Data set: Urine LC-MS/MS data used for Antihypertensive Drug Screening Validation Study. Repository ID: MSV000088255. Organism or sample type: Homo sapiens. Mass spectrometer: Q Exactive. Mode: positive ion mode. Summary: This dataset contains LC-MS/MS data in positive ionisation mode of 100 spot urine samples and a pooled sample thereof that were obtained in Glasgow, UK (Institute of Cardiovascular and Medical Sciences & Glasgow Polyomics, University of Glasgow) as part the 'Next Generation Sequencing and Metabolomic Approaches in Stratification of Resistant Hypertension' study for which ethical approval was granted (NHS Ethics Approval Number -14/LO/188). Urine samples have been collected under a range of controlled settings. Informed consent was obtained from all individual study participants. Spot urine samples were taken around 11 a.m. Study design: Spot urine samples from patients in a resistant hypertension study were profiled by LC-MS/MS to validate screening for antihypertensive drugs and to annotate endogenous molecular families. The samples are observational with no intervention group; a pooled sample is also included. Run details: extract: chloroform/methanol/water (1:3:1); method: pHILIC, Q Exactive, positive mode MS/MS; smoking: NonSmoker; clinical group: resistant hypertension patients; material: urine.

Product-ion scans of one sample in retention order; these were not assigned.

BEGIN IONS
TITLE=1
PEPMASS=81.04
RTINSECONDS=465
53.9978 33
54.0343 100
58.8973 2
END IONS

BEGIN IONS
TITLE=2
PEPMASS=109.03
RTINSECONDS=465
62.9900 100
65.0059 51
80.0491 2
91.0214 3
91.0428 2
109.0320 34
END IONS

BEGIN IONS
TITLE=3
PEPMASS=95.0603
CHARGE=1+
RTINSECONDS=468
53.9978 89
54.0343 72
55.9131 1
68.0496 16
95.0600 100
END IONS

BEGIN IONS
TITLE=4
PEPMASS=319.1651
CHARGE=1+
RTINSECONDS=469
56.0497 1
57.0336 2
60.0810 9
84.0444 2
84.0809 2
85.0286 63
103.0545 6
130.0655 100
138.1016 1
144.1012 2
162.0218 2
164.0176 2
176.0699 12
260.0916 12
319.1660 45
END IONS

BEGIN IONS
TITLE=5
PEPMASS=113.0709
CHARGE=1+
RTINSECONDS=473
68.0496 18
82.0526 3
95.0600 100
96.0639 3
113.0703 33
END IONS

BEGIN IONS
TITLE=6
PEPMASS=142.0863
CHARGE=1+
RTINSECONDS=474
55.0547 1
56.0500 11
68.0498 57
70.0649 2
82.0653 5
96.0810 48
98.0601 1
100.0756 100
114.0553 3
114.0911 1
124.0762 1
142.0866 75
END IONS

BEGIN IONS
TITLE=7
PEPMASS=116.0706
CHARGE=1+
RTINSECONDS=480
54.0342 2
55.0180 22
55.0545 27
58.9883 1
69.0335 9
70.0650 21
72.0445 22
98.0602 100
109.9568 1
116.0710 76
END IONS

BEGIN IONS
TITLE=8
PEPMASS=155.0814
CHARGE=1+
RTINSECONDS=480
54.0342 3
68.0497 9
81.0447 1
95.0601 100
96.0684 3
109.0763 14
114.0911 2
137.0713 53
155.0816 23
END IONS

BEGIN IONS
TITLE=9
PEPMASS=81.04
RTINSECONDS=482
53.0389 3
53.9978 29
54.0343 100
64.9244 3
END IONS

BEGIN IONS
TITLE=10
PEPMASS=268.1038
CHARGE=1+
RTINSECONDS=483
56.0497 5
70.0654 27
84.0442 28
91.0541 5
94.0407 1
95.0495 1
98.9846 14
107.0498 4
116.0707 24
119.0348 8
119.0485 2
123.0444 3
130.0656 4
136.0615 100
137.0458 6
165.0546 4
181.0964 3
182.0829 4
209.0926 5
222.1142 1
227.1033 29
268.1055 4
END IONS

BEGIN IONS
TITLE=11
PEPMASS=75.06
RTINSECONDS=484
50.8449 2
58.0291 100
END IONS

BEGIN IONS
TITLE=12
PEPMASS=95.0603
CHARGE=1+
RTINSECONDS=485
53.9977 100
54.0343 74
67.0289 2
68.0498 18
95.0600 78
END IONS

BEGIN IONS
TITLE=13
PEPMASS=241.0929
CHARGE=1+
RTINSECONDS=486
53.0023 4
55.0293 8
57.0338 9
67.0182 24
69.0449 1
82.0399 4
84.0444 1
96.0550 1
97.0285 4
110.0346 31
124.0500 1
125.1064 3
127.0614 11
128.0453 100
136.0504 5
152.0464 2
164.0456 1
170.0570 2
171.1136 1
182.0574 2
224.0674 1
241.0929 4
END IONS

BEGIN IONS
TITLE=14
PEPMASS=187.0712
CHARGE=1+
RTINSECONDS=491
62.9293 3
69.0334 4
81.0447 3
84.0444 1
86.0596 100
87.0441 5
95.0600 11
96.0683 12
97.0756 7
104.0711 2
121.9654 3
123.0545 7
125.0704 8
126.0916 2
128.0699 2
141.0654 21
146.0803 6
169.0600 13
169.0976 1
187.0717 20
END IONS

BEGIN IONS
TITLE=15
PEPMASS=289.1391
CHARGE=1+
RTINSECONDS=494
53.0389 5
57.0337 2
69.0335 1
73.0282 6
80.0498 9
82.0651 13
85.0286 2
95.9765 1
96.0443 5
100.0394 2
108.0442 21
115.0390 2
125.0704 100
126.0554 1
161.8459 1
257.1132 8
267.2250 1
END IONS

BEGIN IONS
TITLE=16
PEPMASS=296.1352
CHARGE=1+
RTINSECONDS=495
60.0809 3
67.0180 1
82.0399 1
85.0287 29
94.0398 3
100.0756 3
107.0489 8
110.0345 5
119.0351 4
137.0456 100
167.0270 3
237.0746 4
251.0788 3
END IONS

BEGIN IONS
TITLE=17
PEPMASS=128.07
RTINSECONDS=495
55.0543 3
57.0452 100
82.0654 28
86.0598 50
END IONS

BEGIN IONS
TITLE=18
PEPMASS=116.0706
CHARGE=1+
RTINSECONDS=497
55.0180 41
55.0446 1
55.0543 10
55.0566 1
56.0498 3
57.0337 2
58.0655 2
64.0472 1
67.0716 1
68.0491 1
69.0335 6
70.0650 33
72.0445 3
84.0810 2
95.9381 2
98.0602 64
98.0962 15
99.1036 3
116.0711 100
END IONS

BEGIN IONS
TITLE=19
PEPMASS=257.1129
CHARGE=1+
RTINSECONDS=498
53.0391 15
54.0338 3
55.0179 3
56.0498 3
69.0336 5
70.0288 1
80.0493 28
81.0572 4
82.0654 19
85.0286 2
96.0442 5
97.0285 1
108.0444 72
109.0526 4
111.0553 4
121.0281 1
125.0707 60
126.0782 4
149.0231 9
212.0954 7
240.0875 29
257.1135 100
END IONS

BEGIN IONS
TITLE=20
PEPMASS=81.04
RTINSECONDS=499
53.9977 29
54.0343 100
54.0840 2
END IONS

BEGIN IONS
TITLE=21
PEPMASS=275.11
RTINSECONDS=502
62.0634 2
62.9435 2
71.0492 4
72.0526 4
125.0719 8
144.9930 21
159.0282 2
193.1273 2
200.8751 2
234.0772 50
275.1094 100
END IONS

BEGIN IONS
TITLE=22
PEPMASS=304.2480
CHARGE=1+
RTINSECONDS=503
53.0027 7
55.0544 13
57.0700 1
67.0544 1
69.0700 77
71.0492 1
83.0851 3
84.0444 4
91.0535 1
111.1164 100
130.0656 1
199.1683 10
241.1176 2
END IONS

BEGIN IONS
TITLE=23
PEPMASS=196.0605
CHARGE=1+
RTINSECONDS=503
53.0023 2
55.0183 3
65.0388 32
68.9970 1
77.0840 1
98.9839 5
100.0755 14
111.0438 9
114.0634 1
121.0281 100
151.0624 1
154.0576 5
169.1334 11
END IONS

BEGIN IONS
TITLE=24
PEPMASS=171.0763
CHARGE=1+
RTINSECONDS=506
54.0342 2
56.0498 1
68.0496 3
81.0449 8
95.0602 37
96.0685 91
97.0758 23
125.0706 66
125.1081 7
153.0668 1
171.0753 100
END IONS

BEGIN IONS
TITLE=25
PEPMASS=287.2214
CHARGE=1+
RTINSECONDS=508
53.0026 6
55.0546 14
69.0699 92
111.1163 100
END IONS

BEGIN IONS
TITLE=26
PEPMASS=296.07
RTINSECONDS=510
53.0389 2
56.0499 2
57.0337 4
58.0655 1
60.0810 9
79.0544 1
84.0444 2
84.0810 3
85.0285 100
107.0488 30
130.0500 2
134.0474 2
137.0456 2
144.1011 2
167.0270 8
237.0747 9
END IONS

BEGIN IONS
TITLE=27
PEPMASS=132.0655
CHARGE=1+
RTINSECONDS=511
55.0183 10
62.9293 5
70.0649 5
72.0446 100
86.0596 7
88.0761 7
90.0548 44
114.0554 58
114.0911 20
END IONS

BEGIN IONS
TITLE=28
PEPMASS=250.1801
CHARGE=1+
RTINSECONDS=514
53.0389 2
55.0546 4
67.0544 2
67.9741 2
69.0700 13
80.0492 59
83.0851 2
99.9767 2
165.0506 2
224.2105 2
250.1792 100
END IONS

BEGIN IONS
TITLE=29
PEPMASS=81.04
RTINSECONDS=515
53.0393 2
53.9978 40
54.0343 100
78.0940 2
END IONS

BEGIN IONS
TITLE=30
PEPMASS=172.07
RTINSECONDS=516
54.0342 2
55.0376 2
62.9293 1
68.0497 4
69.0531 4
81.0446 4
82.0483 4
95.0600 18
96.0639 36
96.0684 38
97.0657 14
97.0717 100
98.0793 21
107.9505 1
125.0702 11
126.0742 66
126.1104 5
154.0685 1
END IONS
